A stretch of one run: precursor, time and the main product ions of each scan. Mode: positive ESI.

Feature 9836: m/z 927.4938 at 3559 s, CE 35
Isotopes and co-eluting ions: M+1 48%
423.471 ... 27, 782.017 ... 85, 882.587 ... 100, 900.397 ... 21, 911.701 ... 45

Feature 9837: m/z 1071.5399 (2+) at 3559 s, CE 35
1892.776 ... 11, 1924.964 ... 7, 1944.715 ... 4, 1950.926 ... 5, 1959.812 ... 4, 1971.616 ... 6, 1987.866 ... 5, 1988.862 ... 9, 1992.967 ... 100, 1999.961 ... 5

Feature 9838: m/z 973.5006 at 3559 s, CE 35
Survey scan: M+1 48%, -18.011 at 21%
425.472 ... 14, 455.350 ... 53, 595.517 ... 100, 644.520 ... 16, 704.546 ... 13, 757.543 ... 17, 797.228 ... 27, 824.604 ... 32

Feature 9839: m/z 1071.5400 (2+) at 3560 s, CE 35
1149.946 ... 13, 1180.913 ... 15, 1877.379 ... 9, 1894.256 ... 6, 1923.539 ... 6, 1930.242 ... 30, 1933.818 ... 47, 1935.528 ... 44, 1945.498 ... 5, 1946.694 ... 24, 1950.033 ... 100, 1953.645 ... 12, 1955.184 ... 37, 1958.502 ... 18, 1960.642 ... 10, 1981.865 ... 12, 1985.125 ... 15, 1986.065 ... 16, 1986.736 ... 7, 1988.621 ... 17, 1996.587 ... 67, 1998.568 ... 81

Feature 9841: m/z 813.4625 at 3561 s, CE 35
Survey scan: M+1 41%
381.348 ... 6, 399.439 ... 5, 421.390 ... 24, 438.783 ... 6, 439.430 ... 54, 457.266 ... 84, 579.358 ... 14, 597.476 ... 31, 614.511 ... 10, 615.345 ... 100, 633.031 ... 19

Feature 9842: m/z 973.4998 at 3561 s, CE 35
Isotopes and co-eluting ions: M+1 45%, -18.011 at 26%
395.450 ... 13, 437.311 ... 36, 455.434 ... 37, 473.184 ... 32, 631.173 ... 60, 649.306 ... 42, 764.291 ... 18, 794.457 ... 29, 811.162 ... 59, 827.348 ... 48, 835.663 ... 35, 926.058 ... 22, 954.443 ... 100, 957.724 ... 54

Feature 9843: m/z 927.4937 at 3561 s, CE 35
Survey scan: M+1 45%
519.217 ... 70, 673.725 ... 34, 885.983 ... 11, 893.781 ... 66, 897.487 ... 100, 911.459 ... 16

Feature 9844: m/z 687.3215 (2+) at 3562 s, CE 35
228.904 ... 22, 258.871 ... 52, 341.217 ... 65, 420.646 ... 76, 434.575 ... 50, 480.174 ... 28, 564.100 ... 41, 567.460 ... 59, 569.378 ... 53, 606.458 ... 14, 613.993 ... 83, 617.034 ... 27, 641.709 ... 67, 643.194 ... 39, 669.566 ... 73, 678.195 ... 100, 1067.713 ... 95, 1084.533 ... 99, 1351.196 ... 28

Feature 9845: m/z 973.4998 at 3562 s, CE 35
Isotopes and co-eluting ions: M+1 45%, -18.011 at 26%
289.284 ... 24, 437.184 ... 20, 438.307 ... 20, 455.051 ... 52, 456.045 ... 37, 597.674 ... 31, 613.669 ... 32, 614.475 ... 31, 630.239 ... 18, 900.951 ... 65, 910.608 ... 37, 927.807 ... 14, 956.133 ... 100

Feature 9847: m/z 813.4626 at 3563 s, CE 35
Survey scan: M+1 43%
365.260 ... 4, 381.425 ... 5, 403.281 ... 4, 421.407 ... 22, 439.201 ... 67, 457.328 ... 76, 579.340 ... 8, 597.315 ... 36, 614.781 ... 14, 615.411 ... 100, 632.795 ... 18, 633.474 ... 10, 651.178 ... 4

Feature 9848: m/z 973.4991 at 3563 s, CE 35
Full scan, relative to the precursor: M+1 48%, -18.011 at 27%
325.118 ... 29, 437.440 ... 48, 453.436 ... 62, 455.165 ... 69, 523.946 ... 7, 583.394 ... 24, 612.884 ... 36, 631.272 ... 56, 792.775 ... 17, 811.140 ... 10, 827.264 ... 18, 931.099 ... 100, 953.501 ... 35

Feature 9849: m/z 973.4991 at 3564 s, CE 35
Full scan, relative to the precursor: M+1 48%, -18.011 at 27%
614.263 ... 15, 631.818 ... 34, 646.604 ... 7, 812.342 ... 15, 882.468 ... 14, 938.645 ... 34, 951.163 ... 100

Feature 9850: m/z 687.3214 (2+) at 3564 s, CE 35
265.297 ... 58, 426.343 ... 87, 435.818 ... 19, 508.528 ... 21, 516.234 ... 100, 524.068 ... 56, 530.495 ... 58, 545.257 ... 22, 585.549 ... 41, 618.040 ... 27, 651.040 ... 55, 669.324 ... 24, 1138.056 ... 31

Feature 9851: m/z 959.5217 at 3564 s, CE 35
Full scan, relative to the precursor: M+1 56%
325.101 ... 23, 356.406 ... 20, 371.302 ... 28, 423.833 ... 76, 480.253 ... 13, 485.213 ... 100, 599.222 ... 9, 620.555 ... 18, 743.394 ... 100, 813.410 ... 60, 839.245 ... 18, 899.420 ... 46, 900.544 ... 41

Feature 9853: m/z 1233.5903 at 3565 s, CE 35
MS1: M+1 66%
537.294 ... 100

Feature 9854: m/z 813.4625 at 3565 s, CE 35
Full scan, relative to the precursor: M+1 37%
343.125 ... 4, 399.324 ... 5, 411.741 ... 6, 421.248 ... 7, 422.126 ... 18, 439.435 ... 36, 440.473 ... 39, 457.304 ... 58, 458.329 ... 42, 546.519 ... 6, 579.385 ... 6, 597.306 ... 12, 598.493 ... 32, 615.406 ... 100, 616.320 ... 52, 633.240 ... 9, 634.127 ... 17, 790.810 ... 5

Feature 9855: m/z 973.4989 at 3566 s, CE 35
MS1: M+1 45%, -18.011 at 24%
456.117 ... 36, 565.151 ... 25, 572.501 ... 25, 613.830 ... 24, 639.406 ... 13, 709.641 ... 23, 722.467 ... 15, 827.988 ... 41, 862.077 ... 47, 906.121 ... 63, 920.530 ... 100, 924.619 ... 21

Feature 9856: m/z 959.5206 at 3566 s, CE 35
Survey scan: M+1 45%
381.354 ... 8, 403.066 ... 26, 405.464 ... 13, 596.784 ... 20, 599.645 ... 8, 614.783 ... 33, 621.373 ... 29, 629.191 ... 38, 633.044 ... 11, 779.238 ... 19, 797.430 ... 44, 813.470 ... 18, 840.586 ... 13, 887.755 ... 28, 898.362 ... 10, 899.530 ... 100

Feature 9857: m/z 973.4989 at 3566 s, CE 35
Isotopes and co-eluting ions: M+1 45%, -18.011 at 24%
457.316 ... 79, 536.312 ... 23, 548.237 ... 26, 802.421 ... 22, 912.840 ... 19, 915.350 ... 100, 956.208 ... 69, 957.667 ... 49, 958.407 ... 41

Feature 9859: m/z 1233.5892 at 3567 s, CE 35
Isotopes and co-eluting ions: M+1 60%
329.324 ... 27, 628.422 ... 100, 709.205 ... 88, 973.329 ... 25, 1187.156 ... 27

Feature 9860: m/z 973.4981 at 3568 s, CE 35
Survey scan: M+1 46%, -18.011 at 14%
390.898 ... 41, 452.440 ... 11, 456.319 ... 100, 579.540 ... 20, 615.247 ... 19, 650.711 ... 38, 651.659 ... 17, 800.023 ... 8, 809.480 ... 17, 815.114 ... 64, 833.620 ... 17, 845.568 ... 16, 922.900 ... 40, 926.496 ... 84

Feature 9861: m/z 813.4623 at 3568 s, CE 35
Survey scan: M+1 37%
263.302 ... 5, 289.268 ... 4, 381.295 ... 6, 421.276 ... 12, 422.439 ... 15, 439.235 ... 60, 440.364 ... 30, 457.328 ... 100, 458.337 ... 61, 493.463 ... 6, 580.197 ... 9, 597.736 ... 17, 598.529 ... 24, 614.506 ... 5, 615.388 ... 70, 616.331 ... 67, 633.154 ... 6, 651.982 ... 12, 790.690 ... 5, 793.032 ... 6, 796.633 ... 5

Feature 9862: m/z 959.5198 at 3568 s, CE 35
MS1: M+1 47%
409.341 ... 32, 423.340 ... 100, 427.712 ... 11, 435.530 ... 9, 457.420 ... 18, 579.635 ... 8, 596.203 ... 20, 599.252 ... 9, 639.089 ... 7, 651.785 ... 15, 707.316 ... 12, 755.741 ... 15, 770.881 ... 31, 812.977 ... 23, 834.762 ... 29, 888.656 ... 17, 899.400 ... 17

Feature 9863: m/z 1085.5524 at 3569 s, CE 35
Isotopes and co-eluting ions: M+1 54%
322.342 ... 92, 892.643 ... 100, 970.477 ... 45

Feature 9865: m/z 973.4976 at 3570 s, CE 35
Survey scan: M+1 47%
455.487 ... 40, 456.518 ... 35, 457.409 ... 56, 483.065 ... 32, 597.288 ... 16, 615.552 ... 74, 813.130 ... 25, 827.334 ... 100, 828.268 ... 47, 845.835 ... 53, 902.400 ... 56, 916.848 ... 20, 930.619 ... 42, 948.336 ... 16, 950.497 ... 20, 957.521 ... 10

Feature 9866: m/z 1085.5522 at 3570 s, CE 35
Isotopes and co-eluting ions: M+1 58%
485.333 ... 24, 714.601 ... 44, 723.659 ... 65, 725.216 ... 100, 996.414 ... 39, 1024.358 ... 89, 1042.434 ... 27

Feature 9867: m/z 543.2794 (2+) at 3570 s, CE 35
284.020 ... 9, 355.909 ... 4, 372.087 ... 14, 381.085 ... 5, 462.074 ... 100, 779.183 ... 16, 939.132 ... 6

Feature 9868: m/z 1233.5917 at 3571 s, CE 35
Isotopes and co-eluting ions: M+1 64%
707.624 ... 100, 1215.380 ... 17

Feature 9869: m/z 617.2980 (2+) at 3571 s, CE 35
237.169 ... 19, 279.551 ... 23, 302.435 ... 22, 370.014 ... 12, 416.362 ... 16, 423.344 ... 33, 423.955 ... 37, 460.109 ... 18, 462.668 ... 19, 467.099 ... 10, 469.384 ... 18, 565.164 ... 16, 573.214 ... 45, 578.193 ... 13, 584.149 ... 17, 585.150 ... 50, 586.352 ... 13, 597.575 ... 12, 599.087 ... 100, 600.332 ... 17, 653.542 ... 19, 813.435 ... 12

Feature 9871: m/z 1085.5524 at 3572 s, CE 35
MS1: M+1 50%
314.377 ... 42, 649.200 ... 100, 780.733 ... 71, 988.290 ... 69, 1004.763 ... 48, 1069.313 ... 72

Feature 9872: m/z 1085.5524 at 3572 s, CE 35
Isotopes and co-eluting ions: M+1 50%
303.942 ... 65, 383.868 ... 100, 460.981 ... 82

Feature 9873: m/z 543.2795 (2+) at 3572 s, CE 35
275.166 ... 12, 372.104 ... 26, 380.101 ... 4, 381.086 ... 9, 462.086 ... 100, 493.251 ... 5, 567.331 ... 4, 779.134 ... 16, 813.289 ... 8, 939.338 ... 6

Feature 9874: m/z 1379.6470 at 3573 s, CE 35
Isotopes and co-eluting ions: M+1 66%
422.876 ... 100, 1018.926 ... 49, 1149.310 ... 59

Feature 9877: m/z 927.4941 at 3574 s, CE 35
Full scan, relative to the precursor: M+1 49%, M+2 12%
529.247 ... 14, 541.526 ... 22, 615.667 ... 31, 619.344 ... 8, 651.540 ... 48, 654.861 ... 96, 682.474 ... 17, 756.081 ... 15, 795.054 ... 10, 859.731 ... 21, 862.948 ... 29, 872.115 ... 27, 872.756 ... 18, 881.284 ... 6, 891.523 ... 13, 908.274 ... 100, 909.134 ... 57, 910.643 ... 12

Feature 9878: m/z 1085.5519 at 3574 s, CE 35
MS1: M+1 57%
296.913 ... 100, 491.570 ... 28, 813.441 ... 68, 834.687 ... 70, 862.898 ... 37

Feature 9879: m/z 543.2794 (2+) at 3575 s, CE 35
275.136 ... 10, 371.959 ... 24, 381.162 ... 6, 453.022 ... 4, 462.025 ... 100, 469.978 ... 6, 507.340 ... 4, 524.407 ... 5, 525.467 ... 6, 746.942 ... 4, 779.078 ... 6

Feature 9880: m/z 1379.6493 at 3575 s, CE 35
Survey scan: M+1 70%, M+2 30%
664.980 ... 100, 978.833 ... 36, 1172.637 ... 68, 1191.786 ... 46, 1237.182 ... 18

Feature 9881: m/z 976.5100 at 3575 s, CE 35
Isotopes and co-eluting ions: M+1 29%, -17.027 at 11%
322.799 ... 19, 351.806 ... 29, 424.445 ... 31, 440.331 ... 22, 476.082 ... 24, 523.335 ... 65, 544.594 ... 12, 566.468 ... 100, 652.288 ... 11, 812.822 ... 30, 813.481 ... 25, 814.187 ... 71, 822.402 ... 42, 828.484 ... 40, 879.624 ... 14, 903.641 ... 41, 940.135 ... 36, 958.419 ... 16, 972.431 ... 40

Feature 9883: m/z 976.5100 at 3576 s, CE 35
338.971 ... 30, 422.408 ... 33, 439.156 ... 34, 457.464 ... 73, 496.881 ... 14, 585.635 ... 16, 598.368 ... 41, 614.860 ... 18, 615.893 ... 100, 632.790 ... 37, 633.392 ... 21, 638.199 ... 20, 814.398 ... 27, 873.370 ... 19, 928.849 ... 10, 957.773 ... 50

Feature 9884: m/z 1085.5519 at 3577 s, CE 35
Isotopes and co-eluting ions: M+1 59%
543.199 ... 47, 576.698 ... 54, 626.266 ... 100, 1041.007 ... 52

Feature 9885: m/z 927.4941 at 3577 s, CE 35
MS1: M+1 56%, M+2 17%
250.034 ... 10, 712.682 ... 24, 780.994 ... 13, 789.936 ... 20, 809.230 ... 32, 853.557 ... 11, 880.394 ... 100, 883.902 ... 46, 888.402 ... 23, 894.318 ... 63, 895.372 ... 10, 897.869 ... 23, 909.498 ... 33

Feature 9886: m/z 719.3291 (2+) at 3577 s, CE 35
275.344 ... 32, 341.770 ... 32, 405.368 ... 22, 439.639 ... 30, 496.406 ... 69, 542.653 ... 38, 558.305 ... 15, 577.496 ... 20, 581.081 ... 27, 584.876 ... 25, 617.441 ... 20, 664.133 ... 99, 675.928 ... 100, 687.258 ... 35, 691.438 ... 31, 841.420 ... 22, 884.813 ... 75, 919.091 ... 34, 958.987 ... 48, 1016.772 ... 23, 1110.425 ... 24, 1244.635 ... 20

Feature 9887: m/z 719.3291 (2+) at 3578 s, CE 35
548.008 ... 51, 557.141 ... 11, 558.942 ... 9, 599.074 ... 10, 603.751 ... 20, 609.368 ... 9, 613.532 ... 14, 622.626 ... 21, 673.514 ... 37, 674.967 ... 31, 676.905 ... 34, 697.851 ... 7, 701.400 ... 14, 784.494 ... 100, 807.622 ... 15, 854.250 ... 35, 1070.519 ... 24, 1088.688 ... 10, 1096.554 ... 7, 1115.432 ... 7

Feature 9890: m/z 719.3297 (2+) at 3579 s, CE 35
421.299 ... 39, 524.842 ... 60, 598.215 ... 63, 615.275 ... 56, 633.127 ... 52, 687.569 ... 36, 691.407 ... 82, 696.753 ... 35, 699.252 ... 31, 701.378 ... 22, 702.166 ... 63, 705.601 ... 28, 708.896 ... 47, 767.080 ... 93, 810.542 ... 86, 811.635 ... 39, 847.452 ... 100, 948.476 ... 67, 994.004 ... 55, 997.284 ... 39, 1016.302 ... 60, 1272.358 ... 57

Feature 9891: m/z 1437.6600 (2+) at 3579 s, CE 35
1794.215 ... 10, 1879.366 ... 51, 1882.855 ... 27, 1887.980 ... 20, 1897.443 ... 25, 1898.949 ... 12, 1912.714 ... 43, 1917.762 ... 100, 1919.680 ... 11, 1928.824 ... 14, 1945.532 ... 11, 1957.251 ... 95, 1960.237 ... 5, 1964.020 ... 8, 1968.015 ... 12, 1973.090 ... 6, 1976.510 ... 37, 1991.014 ... 24, 1992.638 ... 13, 1994.673 ... 43, 1998.143 ... 7, 1999.759 ... 8

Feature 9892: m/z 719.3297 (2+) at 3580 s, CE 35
414.911 ... 17, 539.064 ... 25, 557.333 ... 15, 559.182 ... 11, 573.518 ... 5, 577.146 ... 13, 585.190 ... 10, 604.316 ... 43, 643.233 ... 7, 660.098 ... 21, 673.453 ... 18, 674.972 ... 5, 701.655 ... 25, 744.899 ... 8, 779.629 ... 14, 902.438 ... 54, 909.888 ... 100, 969.363 ... 10, 1000.606 ... 19, 1017.695 ... 28, 1042.094 ... 10, 1262.868 ... 5

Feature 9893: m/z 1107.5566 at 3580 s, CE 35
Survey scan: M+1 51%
656.236 ... 78, 962.087 ... 100

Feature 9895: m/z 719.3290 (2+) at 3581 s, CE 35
280.090 ... 23, 588.325 ... 37, 645.914 ... 100, 700.598 ... 86, 896.358 ... 23, 1110.770 ... 56

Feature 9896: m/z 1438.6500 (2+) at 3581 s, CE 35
1767.047 ... 6, 1863.704 ... 32, 1877.184 ... 11, 1882.234 ... 15, 1886.848 ... 9, 1911.298 ... 7, 1917.660 ... 56, 1920.319 ... 62, 1938.199 ... 7, 1942.127 ... 12, 1954.590 ... 53, 1962.325 ... 11, 1963.251 ... 11, 1963.968 ... 6, 1966.958 ... 13, 1974.922 ... 5, 1980.989 ... 32, 1986.517 ... 19, 1988.513 ... 13, 1992.644 ... 100, 1996.392 ... 36, 1999.599 ... 33

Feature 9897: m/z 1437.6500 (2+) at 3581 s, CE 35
1876.277 ... 21, 1892.229 ... 40, 1916.151 ... 5, 1923.113 ... 5, 1925.036 ... 8, 1928.094 ... 6, 1931.902 ... 92, 1937.058 ... 5, 1943.729 ... 7, 1950.073 ... 6, 1956.252 ... 100, 1959.083 ... 11, 1969.690 ... 5, 1982.076 ... 25, 1985.144 ... 11, 1986.741 ... 14, 1999.191 ... 5

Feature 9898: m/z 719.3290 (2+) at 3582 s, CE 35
203.387 ... 34, 298.347 ... 19, 377.062 ... 16, 399.572 ... 25, 502.149 ... 34, 601.404 ... 61, 678.669 ... 91, 886.322 ... 22, 924.849 ... 15, 999.151 ... 100, 1129.918 ... 34

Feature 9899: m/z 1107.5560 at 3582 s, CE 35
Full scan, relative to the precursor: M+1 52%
760.533 ... 34, 898.711 ... 60, 1061.731 ... 100

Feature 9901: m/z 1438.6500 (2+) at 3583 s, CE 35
1744.252 ... 28, 1908.442 ... 17, 1910.047 ... 30, 1920.264 ... 31, 1932.912 ... 100, 1942.821 ... 48, 1944.084 ... 18, 1948.127 ... 17, 1954.345 ... 13, 1957.822 ... 45, 1962.309 ... 40, 1964.695 ... 12, 1966.093 ... 19, 1968.524 ... 63, 1969.456 ... 29, 1971.354 ... 53, 1981.805 ... 34, 1986.856 ... 22, 1988.997 ... 35, 1990.764 ... 14, 1994.718 ... 20, 1996.781 ... 11

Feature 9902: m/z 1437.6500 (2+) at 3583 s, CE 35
1774.446 ... 10, 1821.477 ... 100, 1831.498 ... 16, 1885.947 ... 10, 1901.520 ... 13, 1920.346 ... 17, 1923.740 ... 12, 1930.708 ... 17, 1941.617 ... 22, 1942.720 ... 14, 1955.255 ... 12, 1959.203 ... 41, 1963.859 ... 15, 1965.320 ... 10, 1971.348 ... 22, 1979.995 ... 10, 1988.631 ... 22, 1992.837 ... 90, 1993.859 ... 14, 1994.844 ... 23, 1996.051 ... 52, 1999.719 ... 16

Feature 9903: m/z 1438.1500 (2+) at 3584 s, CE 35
1863.488 ... 15, 1905.221 ... 5, 1922.668 ... 7, 1926.558 ... 24, 1952.071 ... 9, 1958.648 ... 10, 1960.663 ... 14, 1965.355 ... 11, 1971.361 ... 20, 1979.678 ... 10, 1980.650 ... 6, 1981.605 ... 13, 1989.309 ... 7, 1990.483 ... 100, 1995.723 ... 8, 1999.328 ... 68, 1999.998 ... 14

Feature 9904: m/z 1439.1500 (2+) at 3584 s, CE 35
719.444 ... 4, 1889.303 ... 73, 1900.635 ... 6, 1940.245 ... 66, 1945.311 ... 14, 1947.595 ... 20, 1964.866 ... 17, 1968.427 ... 9, 1974.175 ... 17, 1977.268 ... 22, 1979.213 ... 91, 1981.797 ... 5, 1989.526 ... 95, 1994.850 ... 100, 1999.676 ... 13

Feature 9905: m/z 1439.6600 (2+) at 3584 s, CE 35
1666.779 ... 17, 1846.026 ... 20, 1848.176 ... 15, 1849.732 ... 26, 1859.878 ... 20, 1880.223 ... 15, 1905.201 ... 30, 1907.633 ... 13, 1934.445 ... 24, 1940.078 ... 58, 1950.935 ... 43, 1952.721 ... 63, 1958.850 ... 19, 1969.490 ... 15, 1973.570 ... 77, 1980.303 ... 26, 1985.132 ... 37, 1989.132 ... 45, 1990.158 ... 100, 1991.596 ... 14, 1994.594 ... 23, 1995.487 ... 16

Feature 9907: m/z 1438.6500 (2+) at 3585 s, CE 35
1938.592 ... 33, 1970.937 ... 4, 1973.321 ... 39, 1982.789 ... 15, 1993.005 ... 8, 1994.968 ... 100

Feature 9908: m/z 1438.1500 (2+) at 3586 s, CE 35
1808.384 ... 4, 1843.703 ... 13, 1865.959 ... 5, 1893.277 ... 15, 1899.687 ... 9, 1901.760 ... 11, 1913.045 ... 83, 1919.506 ... 7, 1925.801 ... 5, 1933.204 ... 5, 1945.273 ... 7, 1958.648 ... 100, 1970.284 ... 5, 1972.721 ... 9, 1973.849 ... 4, 1977.909 ... 6, 1979.545 ... 7, 1981.256 ... 11, 1982.070 ... 5, 1995.402 ... 13, 1996.580 ... 28, 1998.641 ... 30

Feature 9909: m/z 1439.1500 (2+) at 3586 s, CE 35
1825.911 ... 17, 1887.326 ... 16, 1902.889 ... 6, 1922.078 ... 50, 1936.309 ... 6, 1947.619 ... 4, 1954.433 ... 9, 1957.769 ... 12, 1961.627 ... 6, 1969.845 ... 100, 1989.774 ... 8, 1990.418 ... 9

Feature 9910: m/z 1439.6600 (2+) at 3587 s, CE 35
1834.078 ... 5, 1866.855 ... 5, 1883.577 ... 8, 1917.546 ... 4, 1938.713 ... 10, 1959.547 ... 4, 1961.401 ... 7, 1979.367 ... 80, 1983.819 ... 10, 1986.951 ... 4, 1988.814 ... 7, 1995.463 ... 5, 1999.358 ... 100

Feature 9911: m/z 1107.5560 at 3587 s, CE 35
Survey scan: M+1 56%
860.424 ... 59, 908.665 ... 100

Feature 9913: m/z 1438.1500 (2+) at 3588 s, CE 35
1780.365 ... 8, 1921.516 ... 5, 1923.397 ... 20, 1924.506 ... 32, 1928.246 ... 9, 1929.514 ... 9, 1943.113 ... 7, 1948.702 ... 6, 1952.544 ... 5, 1954.639 ... 9, 1964.040 ... 6, 1972.692 ... 27, 1981.040 ... 4, 1982.054 ... 81, 1988.892 ... 16, 1994.296 ... 38, 1995.707 ... 30, 1997.482 ... 100, 1999.347 ... 10

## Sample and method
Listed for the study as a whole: food metagenome, blank sample
Acquired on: LTQ-FT (Thermo Fisher Scientific)
Sample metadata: organism: food metagenome; food: Tofu
Project: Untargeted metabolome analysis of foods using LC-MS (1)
